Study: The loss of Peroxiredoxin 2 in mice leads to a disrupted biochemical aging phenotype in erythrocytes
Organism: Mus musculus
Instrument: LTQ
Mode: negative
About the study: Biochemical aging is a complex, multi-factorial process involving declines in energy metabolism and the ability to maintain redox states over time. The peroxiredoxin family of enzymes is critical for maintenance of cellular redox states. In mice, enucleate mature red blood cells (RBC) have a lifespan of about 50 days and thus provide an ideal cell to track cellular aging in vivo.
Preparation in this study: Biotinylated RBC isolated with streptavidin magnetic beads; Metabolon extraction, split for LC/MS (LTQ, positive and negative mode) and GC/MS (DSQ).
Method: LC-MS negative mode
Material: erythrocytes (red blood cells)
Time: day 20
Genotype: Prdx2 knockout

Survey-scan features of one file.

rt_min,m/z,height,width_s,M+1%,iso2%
0.68,533.6,3.6e4,3,-,-
0.68,582.4,3.5e4,3,47,-
0.68,518.4,3.5e4,5,53,-
0.68,588.6,3.5e4,2,59,-
0.68,466.6,3.4e4,2,-,-
0.68,127.1,3.4e4,3,-,-
0.68,312.7,3.4e4,4,-,-
0.68,645.8,3.3e4,2,-,-
0.68,382.6,3.2e4,3,34,-
0.68,404.6,3.2e4,2,-,-
0.68,630.4,3.2e4,2,-,-
0.68,458.6,2.9e4,3,-,-
0.68,580.4,2.9e4,1,-,-
0.68,666.4,2.9e4,1,-,-
0.68,646.8,2.9e4,3,-,-
0.68,673.4,2.9e4,4,-,-
0.68,282.7,2.9e4,2,-,-
0.68,542.5,2.8e4,2,-,-
0.68,592.5,2.8e4,4,-,-
0.68,694.3,2.8e4,2,-,-
0.68,599.8,2.7e4,3,-,-
0.68,356.6,2.7e4,2,-,-
0.68,446.6,2.7e4,1,-,-
0.68,500.7,2.6e4,4,-,-
0.68,468.6,2.6e4,3,-,-
0.68,556.8,2.5e4,4,-,-
0.68,455.9,2.5e4,5,-,-
0.68,509.6,2.4e4,5,-,-
0.68,492.7,2.4e4,2,-,-
0.68,484.7,2.4e4,2,-,-
0.68,640.2,2.4e4,6,-,-
0.68,360.7,2.4e4,2,-,-
0.68,584.4,2.3e4,3,-,-
0.68,587.6,2.3e4,5,-,-
0.68,684.4,2.3e4,3,-,-
0.68,709.5,2.3e4,4,46,-
0.68,554.6,2.3e4,4,-,-
0.68,697.4,2.2e4,2,-,-
0.68,664.5,2.2e4,2,-,-
0.68,555.7,2.2e4,4,-,-
